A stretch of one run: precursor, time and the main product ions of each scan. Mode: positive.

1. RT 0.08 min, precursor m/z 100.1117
{"data": [[100.109, 87], [83.084, 97], [55.054, 100], [53.038, 3]]}

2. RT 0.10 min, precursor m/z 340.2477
{"data": [[340.252, 100], [98.976, 5], [87.046, 14], [73.027, 4]]}

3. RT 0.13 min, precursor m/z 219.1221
{"data": [[159.025, 85], [158.988, 29], [98.970, 100], [54.988, 8]]}

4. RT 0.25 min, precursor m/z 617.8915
{"data": [[616.362, 12], [616.284, 31], [616.194, 8], [615.065, 12], [608.339, 10], [606.341, 10], [591.335, 8], [520.306, 7], [503.286, 12], [459.277, 8], [441.248, 7], [397.221, 22], [371.211, 10], [353.196, 12], [309.180, 16], [282.186, 7], [265.153, 22], [243.142, 17], [221.127, 52], [212.126, 13], [199.117, 14], [178.105, 9], [177.103, 97], [175.086, 11], [168.098, 14], [155.093, 16], [146.085, 15], [133.078, 100], [131.066, 9], [124.075, 21], [117.085, 9], [102.063, 19], [89.057, 60], [87.040, 19], [80.052, 9], [73.026, 24]]}

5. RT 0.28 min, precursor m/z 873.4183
{"data": [[873.415, 100], [871.661, 22], [871.535, 11], [871.417, 17], [871.312, 6], [870.883, 8], [870.517, 6], [869.546, 6], [812.489, 7], [591.352, 7], [529.328, 7], [415.249, 6], [397.245, 6], [371.229, 6], [353.221, 8], [326.216, 5], [309.188, 7], [265.165, 10], [243.152, 6], [221.137, 22], [219.123, 7], [199.123, 7], [190.117, 6], [177.110, 44], [175.095, 7], [155.098, 6], [146.093, 6], [133.085, 53], [124.079, 6], [102.067, 6], [89.059, 25], [87.046, 6]]}

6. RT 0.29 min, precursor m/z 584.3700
{"data": [[582.800, 7], [582.708, 10], [582.614, 19], [582.531, 15], [581.063, 7], [575.814, 18], [547.315, 14], [503.279, 9], [459.262, 9], [415.229, 9], [397.222, 15], [388.229, 8], [371.215, 7], [353.198, 12], [309.177, 18], [265.153, 20], [243.138, 12], [221.128, 41], [219.110, 8], [212.121, 9], [199.116, 18], [190.110, 10], [178.104, 7], [177.103, 87], [175.086, 10], [155.092, 11], [146.087, 12], [133.079, 100], [124.076, 19], [117.086, 7], [102.063, 16], [89.055, 70], [87.041, 18], [80.052, 9], [73.062, 9], [73.026, 27]]}

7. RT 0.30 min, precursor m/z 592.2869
{"data": [[590.779, 7], [590.731, 6], [590.701, 10], [590.639, 14], [590.550, 7], [590.469, 8], [589.201, 14], [589.101, 6], [575.290, 19], [547.331, 9], [503.305, 7], [459.289, 8], [415.253, 6], [397.246, 10], [371.228, 8], [353.214, 13], [309.191, 14], [265.165, 20], [243.150, 16], [221.138, 35], [199.126, 19], [190.120, 9], [177.111, 80], [175.095, 9], [168.106, 12], [155.098, 17], [146.093, 15], [133.086, 100], [131.069, 9], [124.080, 24], [102.068, 16], [89.061, 60], [87.046, 16], [80.056, 9], [73.067, 6], [73.030, 22]]}

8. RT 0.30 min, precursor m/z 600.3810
{"data": [[600.379, 54], [598.739, 15], [598.651, 30], [598.563, 16], [597.194, 17], [597.097, 12], [591.868, 17], [591.361, 19], [590.361, 7], [547.334, 7], [502.329, 7], [459.287, 9], [415.256, 11], [397.246, 8], [353.212, 11], [309.192, 19], [265.164, 15], [243.153, 14], [221.138, 38], [219.123, 7], [212.133, 8], [199.124, 19], [190.117, 9], [177.112, 82], [175.095, 8], [168.105, 10], [155.098, 18], [146.094, 15], [133.086, 100], [124.080, 25], [117.090, 7], [102.068, 15], [89.061, 64], [87.045, 16], [80.055, 7], [73.030, 21]]}

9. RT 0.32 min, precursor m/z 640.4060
{"data": [[640.403, 52], [638.856, 14], [638.764, 15], [638.671, 16], [638.575, 15], [637.315, 11], [635.383, 18], [605.299, 34], [441.271, 9], [397.231, 9], [379.237, 10], [353.208, 13], [327.200, 19], [309.191, 19], [282.194, 9], [265.164, 25], [243.148, 21], [221.137, 39], [219.126, 10], [199.124, 18], [190.118, 12], [177.112, 78], [168.104, 16], [155.101, 20], [146.095, 19], [133.085, 100], [131.067, 12], [124.079, 14], [102.067, 12], [89.061, 57], [87.045, 22], [80.057, 11], [73.031, 23]]}

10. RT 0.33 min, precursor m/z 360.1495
{"data": [[343.109, 18], [325.099, 49], [307.089, 9], [289.079, 22], [277.080, 4], [271.069, 4], [259.071, 16], [198.088, 10], [180.079, 14], [163.053, 72], [145.043, 98], [127.033, 100], [115.034, 7], [109.024, 4], [101.019, 3], [99.041, 4], [97.025, 17], [85.026, 45], [73.026, 2], [69.032, 14], [57.033, 2], [55.018, 3]]}

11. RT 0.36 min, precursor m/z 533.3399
{"data": [[533.343, 100], [531.566, 6], [524.827, 33], [516.318, 11], [484.196, 5], [473.120, 3], [451.199, 2], [434.681, 3], [434.663, 3], [432.859, 2], [397.246, 4], [383.079, 13], [381.079, 17], [353.214, 3], [334.896, 7], [243.152, 2], [221.138, 7], [190.823, 3], [177.110, 7], [175.099, 3], [138.937, 4], [136.940, 4], [133.086, 12], [114.895, 4], [89.062, 7], [73.030, 3]]}

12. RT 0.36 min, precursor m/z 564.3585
{"data": [[564.359, 100], [547.333, 38], [503.310, 1], [466.776, 2], [466.718, 2], [466.215, 6], [459.283, 1], [415.240, 1], [397.243, 1], [353.216, 1], [327.194, 1], [310.846, 1], [292.876, 2], [265.171, 1], [221.138, 2], [177.111, 5], [133.085, 8], [89.061, 4]]}

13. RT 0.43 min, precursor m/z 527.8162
{"data": [[527.815, 100], [519.806, 4], [519.303, 36], [511.230, 3], [497.234, 21], [467.198, 2], [463.239, 2], [453.213, 13], [429.156, 2], [409.182, 13], [378.219, 2], [365.156, 12], [356.204, 1], [353.223, 2], [321.129, 9], [309.192, 1], [284.142, 1], [277.102, 4], [265.166, 2], [262.129, 2], [259.207, 1], [240.116, 3], [221.140, 2], [218.102, 2], [177.112, 5], [133.084, 8], [89.059, 6], [57.073, 2]]}

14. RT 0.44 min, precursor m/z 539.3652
{"data": [[539.365, 100], [531.352, 5], [530.851, 51], [522.336, 11], [520.338, 5], [503.308, 6], [490.226, 2], [476.309, 4], [474.794, 2], [466.278, 2], [459.277, 5], [441.190, 8], [415.251, 5], [397.243, 3], [388.252, 3], [371.229, 6], [353.218, 4], [344.228, 4], [327.202, 6], [317.704, 2], [309.190, 3], [300.200, 3], [283.173, 5], [265.165, 5], [259.207, 3], [243.151, 3], [239.149, 3], [221.137, 8], [177.111, 13], [175.096, 2], [155.098, 2], [147.081, 3], [133.085, 22], [131.069, 2], [89.060, 13], [87.044, 2]]}

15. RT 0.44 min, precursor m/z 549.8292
{"data": [[549.831, 100], [541.817, 3], [541.315, 34], [541.264, 15], [511.220, 2], [497.237, 12], [485.250, 2], [453.214, 9], [409.186, 8], [365.157, 8], [356.208, 2], [353.218, 3], [334.196, 1], [321.130, 6], [284.143, 3], [277.106, 3], [265.163, 2], [262.130, 3], [259.206, 2], [240.115, 3], [221.137, 2], [218.101, 2], [191.104, 1], [177.112, 5], [175.096, 1], [133.086, 7], [89.060, 5]]}

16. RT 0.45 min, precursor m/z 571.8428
{"data": [[571.842, 100], [563.836, 2], [563.328, 17], [555.265, 2], [555.248, 2], [541.263, 15], [539.230, 2], [511.231, 2], [497.233, 9], [453.204, 8], [410.186, 2], [409.182, 7], [397.243, 1], [365.155, 6], [353.224, 3], [321.129, 3], [284.143, 2], [275.237, 2], [262.126, 3], [259.203, 2], [240.116, 3], [221.137, 2], [218.102, 2], [177.111, 4], [133.085, 6], [89.060, 3], [57.074, 1]]}

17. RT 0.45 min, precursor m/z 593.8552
{"data": [[593.854, 100], [585.343, 18], [585.287, 13], [555.254, 3], [541.263, 12], [529.260, 1], [511.224, 1], [497.230, 7], [495.220, 2], [453.214, 8], [451.183, 1], [409.187, 5], [397.244, 3], [365.155, 3], [353.221, 2], [321.127, 2], [309.185, 2], [284.142, 2], [262.131, 2], [240.117, 2], [221.135, 2], [177.108, 4], [133.084, 6], [89.060, 3]]}

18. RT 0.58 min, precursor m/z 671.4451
{"data": [[671.442, 100], [663.436, 3], [662.928, 17], [652.408, 3], [635.394, 2], [635.367, 1], [608.379, 3], [591.361, 2], [564.352, 2], [547.329, 2], [520.335, 2], [503.306, 2], [476.310, 2], [459.279, 1], [441.265, 1], [432.277, 1], [415.253, 2], [397.243, 1], [388.252, 1], [371.228, 1], [353.218, 2], [309.192, 2], [277.214, 1], [265.164, 2], [259.206, 2], [243.151, 1], [233.189, 1], [221.137, 3], [219.123, 1], [199.127, 1], [177.111, 8], [175.096, 2], [133.086, 9], [131.070, 1], [89.061, 4], [87.045, 1]]}

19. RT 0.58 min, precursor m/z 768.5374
{"data": [[751.502, 12], [393.286, 46], [376.259, 100]]}

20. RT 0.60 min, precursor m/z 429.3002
{"data": [[429.302, 100], [421.289, 9], [420.789, 80], [412.276, 53], [371.227, 12], [364.723, 7], [353.238, 4], [345.743, 9], [344.224, 7], [341.177, 4], [327.201, 11], [323.726, 8], [315.216, 16], [309.182, 4], [299.110, 5], [293.208, 9], [277.210, 4], [259.200, 7], [256.178, 5], [239.149, 15], [233.184, 4], [221.138, 11], [218.162, 4], [212.153, 8], [199.126, 10], [195.124, 19], [191.110, 7], [177.112, 17], [175.100, 5], [155.096, 6], [147.080, 17], [133.085, 33], [131.072, 11], [121.064, 6], [89.061, 22], [57.073, 13]]}

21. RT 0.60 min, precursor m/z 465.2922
{"data": [[465.292, 100], [456.781, 10], [400.715, 4], [377.727, 1], [323.172, 3], [321.240, 2], [293.126, 2], [289.219, 3], [279.136, 2], [277.220, 8], [265.160, 1], [249.097, 4], [235.120, 2], [233.191, 5], [221.137, 1], [209.113, 2], [191.091, 2], [177.118, 2], [175.101, 2], [165.093, 1], [165.079, 1], [163.084, 1], [147.082, 2], [147.066, 2], [133.086, 4], [131.068, 2], [121.064, 6], [117.019, 3], [103.041, 4], [89.061, 2], [57.073, 3]]}

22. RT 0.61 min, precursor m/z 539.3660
{"data": [[539.366, 100], [531.360, 4], [530.852, 50], [522.337, 7], [520.325, 3], [503.305, 4], [479.236, 3], [476.310, 2], [474.790, 7], [466.278, 2], [459.276, 4], [415.254, 4], [397.241, 2], [388.251, 2], [371.227, 6], [353.217, 3], [344.226, 2], [327.201, 6], [321.243, 2], [309.191, 3], [283.174, 4], [277.215, 4], [265.164, 3], [259.205, 3], [239.148, 2], [233.189, 3], [221.138, 7], [199.125, 3], [177.111, 12], [175.096, 2], [147.079, 4], [133.086, 17], [121.064, 2], [89.060, 10], [87.044, 2], [57.073, 2]]}

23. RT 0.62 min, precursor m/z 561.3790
{"data": [[561.378, 100], [553.364, 3], [552.865, 39], [547.332, 3], [544.350, 4], [520.333, 3], [503.306, 4], [496.801, 5], [476.309, 2], [459.286, 3], [432.193, 2], [415.253, 3], [388.253, 2], [371.227, 3], [353.215, 2], [344.227, 2], [327.203, 3], [321.239, 2], [309.190, 2], [283.173, 2], [277.216, 4], [265.164, 2], [259.206, 3], [243.151, 2], [233.191, 3], [221.138, 5], [177.112, 9], [175.096, 2], [155.098, 1], [147.081, 2], [133.086, 13], [131.070, 2], [121.064, 2], [89.061, 8], [87.045, 2], [57.073, 2]]}

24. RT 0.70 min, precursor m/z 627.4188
{"data": [[627.417, 100], [625.416, 1], [619.410, 2], [618.903, 22], [610.390, 2], [608.381, 3], [591.356, 2], [564.362, 3], [547.333, 2], [520.337, 1], [503.313, 2], [476.310, 2], [459.280, 2], [432.278, 2], [415.255, 3], [397.242, 1], [388.251, 1], [371.231, 2], [353.216, 2], [344.231, 1], [327.206, 1], [309.189, 2], [277.215, 2], [265.165, 2], [259.205, 1], [243.152, 1], [233.190, 1], [221.138, 4], [199.125, 1], [177.111, 6], [175.093, 2], [147.080, 1], [133.086, 10], [131.071, 1], [89.060, 4], [87.045, 1]]}

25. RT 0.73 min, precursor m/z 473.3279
{"data": [[473.326, 100], [465.315, 4], [464.813, 82], [459.278, 5], [456.299, 6], [415.252, 2], [408.751, 36], [400.238, 7], [397.244, 3], [371.225, 2], [367.755, 2], [353.215, 3], [327.202, 2], [321.242, 3], [309.190, 4], [283.177, 3], [277.215, 16], [265.162, 3], [243.152, 3], [239.146, 3], [233.189, 12], [221.138, 8], [209.116, 5], [199.123, 3], [191.105, 3], [177.111, 15], [175.095, 4], [165.091, 9], [155.099, 2], [147.080, 6], [133.085, 23], [131.070, 3], [121.064, 14], [89.060, 15], [87.045, 3], [57.072, 11]]}

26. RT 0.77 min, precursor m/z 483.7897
{"data": [[483.794, 100], [475.280, 47], [419.210, 22], [277.217, 6], [175.096, 10], [133.086, 1], [89.062, 2], [57.073, 16]]}

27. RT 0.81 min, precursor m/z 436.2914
{"data": [[436.290, 100], [429.250, 2], [428.282, 3], [427.777, 67], [418.776, 2], [371.716, 20], [363.196, 7], [323.179, 2], [321.237, 5], [295.179, 4], [279.148, 3], [277.217, 14], [271.149, 3], [265.167, 2], [235.123, 4], [233.189, 12], [228.125, 2], [209.113, 4], [207.124, 4], [191.089, 5], [177.112, 10], [175.097, 2], [165.091, 15], [163.098, 2], [149.098, 2], [147.083, 4], [147.065, 5], [133.084, 8], [131.068, 2], [121.084, 3], [121.064, 12], [113.135, 4], [103.040, 6], [89.061, 7], [87.045, 6], [57.073, 17]]}

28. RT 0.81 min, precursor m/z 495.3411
{"data": [[495.340, 100], [487.327, 5], [486.827, 64], [431.268, 2], [430.763, 28], [429.250, 2], [422.253, 4], [397.242, 1], [353.217, 3], [321.243, 3], [309.193, 2], [277.215, 15], [265.166, 3], [259.205, 2], [243.150, 1], [233.189, 11], [221.137, 5], [209.118, 4], [199.124, 2], [177.111, 9], [175.096, 2], [165.090, 7], [155.098, 1], [149.097, 2], [147.081, 4], [133.085, 15], [131.069, 2], [121.065, 9], [89.061, 11], [87.045, 2], [57.072, 7]]}

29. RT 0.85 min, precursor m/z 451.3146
{"data": [[451.315, 100], [443.300, 5], [442.801, 85], [415.255, 3], [397.245, 2], [387.238, 2], [386.738, 42], [378.225, 9], [353.217, 3], [321.242, 4], [309.190, 3], [277.215, 22], [265.163, 4], [243.151, 3], [235.132, 2], [233.189, 17], [221.138, 7], [209.115, 7], [199.123, 2], [191.106, 2], [177.111, 16], [175.096, 3], [165.090, 15], [149.094, 3], [147.081, 6], [133.086, 24], [131.070, 3], [121.064, 23], [113.133, 2], [93.071, 2], [89.060, 17], [87.045, 3], [77.039, 2], [57.073, 21]]}

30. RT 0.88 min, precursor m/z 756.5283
{"data": [[756.525, 100], [739.498, 11], [738.507, 2], [626.372, 1], [279.221, 1], [278.219, 1], [277.216, 1], [177.111, 1], [133.084, 1], [89.060, 1]]}

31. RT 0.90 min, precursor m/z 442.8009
{"data": [[442.806, 100], [386.737, 61], [378.224, 6], [309.199, 6], [277.208, 16], [221.134, 19], [177.122, 21], [147.085, 4], [133.083, 7], [121.064, 5], [89.058, 12], [77.046, 3], [73.068, 5], [57.071, 26]]}

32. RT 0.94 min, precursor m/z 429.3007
{"data": [[429.301, 100], [421.288, 4], [420.788, 85], [415.255, 5], [397.249, 2], [364.726, 33], [356.214, 8], [353.213, 2], [321.241, 2], [309.187, 3], [277.216, 16], [265.164, 3], [233.190, 14], [221.138, 5], [209.116, 6], [199.124, 2], [191.107, 2], [177.112, 12], [175.096, 3], [165.091, 13], [163.111, 2], [149.095, 2], [147.080, 6], [133.086, 21], [131.071, 2], [121.064, 22], [113.133, 4], [89.061, 14], [87.045, 2], [77.041, 2], [57.073, 21]]}

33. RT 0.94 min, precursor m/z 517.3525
{"data": [[517.354, 100], [515.697, 1], [509.342, 4], [508.840, 48], [503.311, 2], [453.276, 2], [452.776, 21], [444.264, 2], [397.241, 1], [353.215, 2], [323.183, 1], [321.242, 2], [309.189, 1], [277.217, 11], [265.167, 2], [259.209, 1], [233.190, 8], [221.140, 5], [209.117, 2], [199.125, 1], [177.112, 7], [175.096, 2], [165.091, 5], [149.095, 2], [147.080, 3], [133.085, 13], [131.071, 1], [121.064, 6], [89.061, 8], [87.044, 2], [57.073, 4]]}

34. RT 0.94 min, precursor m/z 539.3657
{"data": [[539.366, 100], [531.354, 4], [530.851, 35], [529.339, 1], [520.338, 1], [476.312, 1], [474.789, 12], [441.268, 1], [397.246, 2], [383.277, 1], [353.219, 1], [321.244, 2], [277.216, 9], [265.165, 1], [243.150, 1], [233.190, 7], [221.135, 2], [209.117, 3], [177.111, 5], [175.097, 1], [165.090, 3], [147.080, 2], [133.086, 8], [131.071, 1], [121.064, 4], [89.061, 5], [87.046, 1], [57.073, 3]]}

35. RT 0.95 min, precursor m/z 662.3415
{"data": [[662.334, 16], [647.435, 69], [645.421, 100], [645.388, 31], [335.221, 33], [319.221, 22], [277.218, 61], [219.085, 27], [191.090, 17], [177.110, 32], [103.034, 12]]}

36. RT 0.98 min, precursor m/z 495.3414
{"data": [[495.338, 100], [493.758, 2], [487.328, 3], [486.824, 54], [430.761, 25], [422.248, 3], [397.239, 2], [353.220, 1], [321.246, 2], [309.187, 2], [299.188, 1], [295.690, 1], [277.214, 13], [265.165, 3], [233.189, 9], [221.135, 4], [219.123, 1], [209.116, 3], [199.125, 1], [177.112, 9], [175.096, 2], [165.089, 6], [149.097, 1], [147.079, 3], [133.085, 12], [131.071, 2], [121.064, 8], [89.060, 8], [87.045, 2], [57.072, 7]]}

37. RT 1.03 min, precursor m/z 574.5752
{"data": [[557.365, 22], [529.341, 100], [417.211, 19], [335.225, 17], [135.078, 11], [59.066, 24]]}

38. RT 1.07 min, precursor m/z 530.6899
{"data": [[515.371, 100], [515.345, 75], [513.347, 100], [403.224, 66], [161.099, 28], [147.064, 53], [133.089, 38], [59.063, 25]]}

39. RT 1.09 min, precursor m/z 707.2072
{"data": [[691.460, 100], [691.430, 7], [604.422, 10], [577.277, 13], [280.165, 7], [278.218, 9], [277.206, 15], [263.149, 9], [233.187, 15], [184.073, 9], [133.086, 5], [73.031, 6], [59.063, 10]]}

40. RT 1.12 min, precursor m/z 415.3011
{"data": [[398.282, 4], [398.257, 9], [398.247, 4], [380.253, 100], [286.134, 33], [285.137, 22], [268.126, 21], [267.121, 12], [233.197, 5], [228.137, 3], [227.130, 3], [210.122, 6], [178.100, 2], [147.066, 6], [121.063, 6], [104.042, 7], [103.040, 12], [89.058, 3], [57.070, 2]]}

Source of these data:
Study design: Rats selectively bred for low (LCR) or high (HCR) running capacity were sampled at rest or after 10 minutes of exercise. Mitochondria isolated from gastrocnemius muscle were profiled by lipidomics-style LC-MS. The design compares exercise versus rest and the two lines.
Method: positive mode
Run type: pooled QC
Dataset: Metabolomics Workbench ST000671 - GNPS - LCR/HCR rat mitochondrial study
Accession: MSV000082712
